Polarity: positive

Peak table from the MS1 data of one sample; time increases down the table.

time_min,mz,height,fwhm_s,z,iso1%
4.27,188.127,1.1e4,2,-,-
4.27,470.135,6.2e3,2,-,-
4.27,439.161,5.3e3,3,-,-
4.27,472.133,5.1e3,2,-,-
4.28,481.140,3.4e4,3,1,18
4.28,429.238,6.9e3,2,-,-
4.28,438.164,1.2e4,2,-,-
4.28,202.216,1.1e4,2,-,-
4.29,398.342,6.0e3,2,-,-
4.29,290.074,8.6e3,4,-,-
4.31,353.228,8.5e3,3,-,-
4.31,369.195,5.1e3,2,-,-
4.32,261.110,5.0e4,3,-,-
4.32,929.138,5.6e3,3,-,-
4.34,262.236,1.5e4,2,-,-
4.35,199.181,2.5e4,3,-,-
4.35,272.936,7.9e3,1,-,-
4.36,558.362,4.4e4,2,1,27
4.36,738.439,6.2e3,2,-,-
4.37,236.999,5.3e3,6,-,-
4.38,412.284,3.8e4,2,1,27
4.38,430.294,2.8e4,2,1,24
4.38,252.636,2.0e4,2,2,25
4.38,504.263,1.3e4,2,1,27
4.38,488.297,1.1e4,3,1,33
4.38,414.301,6.3e3,3,1,26
4.40,246.151,1.6e4,3,-,-
4.41,255.945,1.0e4,10,-,-
4.41,160.987,8.5e3,107,-,-
4.41,216.098,5.7e3,2,-,-
4.43,210.185,5.1e3,3,-,-
4.51,279.094,5.8e4,1,-,-
4.51,298.042,4.5e4,1,-,-
4.51,198.939,1.7e4,1,-,-
4.51,316.053,1.5e4,2,-,-
4.51,188.918,1.2e4,2,-,-
4.51,231.907,9.6e3,52,-,-
4.53,272.933,8.4e3,17,-,-
4.54,181.121,5.1e3,3,-,-
4.55,218.151,5.2e3,8,-,-
4.56,557.220,1.1e4,3,1,28
4.60,287.173,9.5e3,3,1,19
4.61,237.002,5.5e3,2,-,-
4.62,143.997,3.0e4,107,-,-
4.63,367.135,7.1e3,3,-,-
4.65,250.177,1.5e4,7,1,15
4.66,301.073,5.4e3,61,-,-
4.68,236.999,5.6e3,6,-,-
4.69,255.942,1.1e4,8,-,-
4.69,126.989,5.6e3,6,-,-
4.70,271.188,1.4e4,3,-,-
4.71,225.195,4.3e4,2,1,13
4.72,223.063,1.6e4,3,1,21
4.72,325.025,8.2e3,3,1,24
4.72,225.041,5.6e3,2,-,-
4.73,255.945,1.2e4,3,-,-
4.76,156.041,9.4e3,123,2,19
4.76,147.035,5.3e3,76,-,-
4.76,165.046,7.3e3,48,2,16
4.76,236.999,6.4e3,2,-,-
4.77,126.994,5.6e3,10,-,-
4.77,128.019,1.1e4,122,-,-
4.77,359.292,5.4e3,2,-,-
4.78,128.951,1.5e4,124,-,-
4.78,255.942,1.1e4,2,-,-
4.79,142.977,3.9e4,124,-,-
4.80,369.105,9.3e3,3,1,21
4.83,355.263,3.0e4,3,1,24
4.83,255.945,1.1e4,7,-,-
4.83,353.156,8.8e3,3,-,-
4.83,373.274,1.0e4,3,-,-
4.86,309.130,2.5e4,3,1,16
4.86,365.275,6.6e3,3,-,-
4.86,240.232,5.5e3,4,-,-
4.90,414.303,4.6e4,2,-,-
4.90,299.183,3.7e4,3,1,13
4.90,130.967,2.9e4,79,-,-
4.91,414.299,4.4e4,3,1,27
4.91,488.267,7.0e3,3,-,-
4.91,208.943,6.6e3,105,-,-
4.91,472.299,6.5e3,3,1,29
4.91,244.638,5.3e3,3,-,-
4.91,230.249,4.9e4,2,1,14
4.91,236.999,6.1e3,7,-,-
4.91,139.017,5.7e3,122,-,-
4.92,255.942,1.1e4,3,-,-
4.96,344.220,5.1e3,3,-,-
4.98,245.077,8.0e3,2,-,-
4.98,385.303,6.6e3,3,-,-
4.98,236.999,5.9e3,3,-,-
4.98,245.080,8.3e3,2,-,-
4.98,218.151,5.4e3,14,-,-
5.01,279.093,5.8e4,1,1,16
5.01,298.042,4.1e4,1,-,-
5.01,88.952,2.5e4,2,-,-
5.01,241.978,2.3e4,2,-,-
5.01,318.878,1.4e4,2,-,-
5.01,316.051,1.3e4,1,-,-
5.01,101.950,1.2e4,10,-,-
5.01,188.916,1.1e4,2,-,-
5.01,316.930,7.9e3,1,-,-
5.01,273.952,7.3e3,12,-,-
5.01,77.038,6.3e3,2,-,-
5.01,192.940,5.4e3,2,-,-
5.02,414.302,4.0e4,3,1,23
5.02,167.013,1.8e4,117,-,-
5.02,255.945,1.3e4,21,-,-
5.02,272.936,8.6e3,3,-,-
5.02,488.266,6.7e3,3,-,-
5.02,472.298,5.7e3,3,-,-
5.02,432.310,5.4e3,3,1,33
5.02,254.246,6.2e3,3,-,-
5.05,200.239,5.8e4,2,1,14
5.05,272.933,9.0e3,4,-,-
5.06,165.047,6.2e3,41,-,-
5.08,288.291,3.8e4,2,-,-
5.08,126.989,5.2e3,2,-,-
5.09,443.229,6.5e3,2,1,41
5.10,112.978,1.2e4,124,-,-
5.10,391.192,6.4e3,3,1,29
5.11,491.228,5.7e4,2,1,21
5.11,215.158,4.4e4,3,1,12
5.11,537.204,2.5e4,3,1,23
5.11,535.204,2.2e4,3,1,23
5.11,320.103,5.7e3,4,-,-
5.11,239.966,9.7e3,120,-,-
5.11,218.151,5.6e3,7,-,-
5.12,236.999,5.4e3,8,-,-
5.14,272.933,8.2e3,2,-,-
5.14,214.252,2.3e4,2,-,-
5.16,350.985,7.4e3,4,-,-
5.16,348.989,7.3e3,4,-,-
5.16,185.114,7.2e3,63,-,-
5.18,256.299,7.3e3,3,-,-
5.19,256.302,7.2e3,3,-,-
5.19,97.992,4.7e4,123,-,-
5.20,230.246,3.2e4,3,1,15
5.21,228.267,9.4e3,2,-,-
5.22,344.281,9.9e3,3,1,22
5.23,184.003,1.3e4,115,-,-
5.25,82.014,7.3e3,93,-,-
5.27,123.040,1.4e4,124,-,-
5.28,158.961,1.1e4,115,-,-
5.28,272.936,8.9e3,7,-,-
5.28,238.216,6.7e3,3,-,-
5.28,839.256,6.4e3,3,1,21
5.28,126.991,5.4e3,19,-,-
5.28,358.215,1.1e4,2,-,-
5.28,839.461,6.8e3,3,-,-
5.28,839.659,6.3e3,3,-,-
5.30,218.151,5.4e3,12,-,-
5.31,272.933,8.2e3,3,-,-
5.31,134.117,5.7e3,122,-,-
5.31,280.263,4.9e4,2,-,-
5.32,298.274,8.0e3,3,-,-
5.32,174.127,2.3e4,3,1,14
5.32,369.307,5.5e3,3,1,27
5.33,324.234,1.2e4,3,1,21
5.34,110.009,1.8e4,122,-,-
5.35,232.927,6.9e3,7,-,-
5.40,185.115,6.6e3,58,-,-
5.40,236.999,5.3e3,2,-,-
5.41,453.166,8.1e3,3,1,23
5.41,415.209,7.1e3,3,1,27
5.41,438.194,5.7e3,2,-,-
5.42,437.193,2.3e4,3,1,23
5.42,215.093,5.5e3,20,-,-
5.42,272.933,8.5e3,13,-,-
5.43,429.368,2.8e4,3,1,23
5.44,346.198,2.0e4,3,1,22
5.44,232.930,6.1e3,3,-,-
5.44,337.236,5.3e3,3,-,-
5.45,459.465,3.4e4,3,1,6
5.45,159.077,9.6e3,3,-,-
5.45,307.127,8.9e3,3,1,17
5.45,325.139,8.1e3,3,-,-
5.45,521.215,5.6e3,3,-,-
5.45,238.109,3.5e4,2,-,-
5.45,238.614,8.9e3,3,-,-
5.45,482.323,6.6e3,2,-,-
5.45,230.122,6.1e3,3,2,43
5.47,370.293,9.4e3,3,-,-
5.49,302.305,4.7e4,2,1,16
5.49,337.234,7.4e3,5,1,17
5.49,293.209,7.6e3,6,1,15
5.49,236.999,5.1e3,2,-,-
5.50,468.307,1.2e4,3,1,25
5.51,279.094,4.8e4,1,1,5
5.51,298.042,3.6e4,2,-,-
5.51,362.886,2.4e4,3,-,-
5.51,88.951,2.2e4,1,-,-
5.51,241.978,2.0e4,1,-,-
5.51,188.919,1.3e4,2,-,-
5.51,316.052,1.2e4,2,-,-
5.51,318.874,1.2e4,1,-,-
5.51,231.907,9.8e3,55,-,-
5.51,77.038,5.9e3,1,-,-
5.52,151.035,5.4e3,120,-,-
5.52,126.990,5.1e3,6,-,-
5.52,214.090,4.8e4,124,-,-
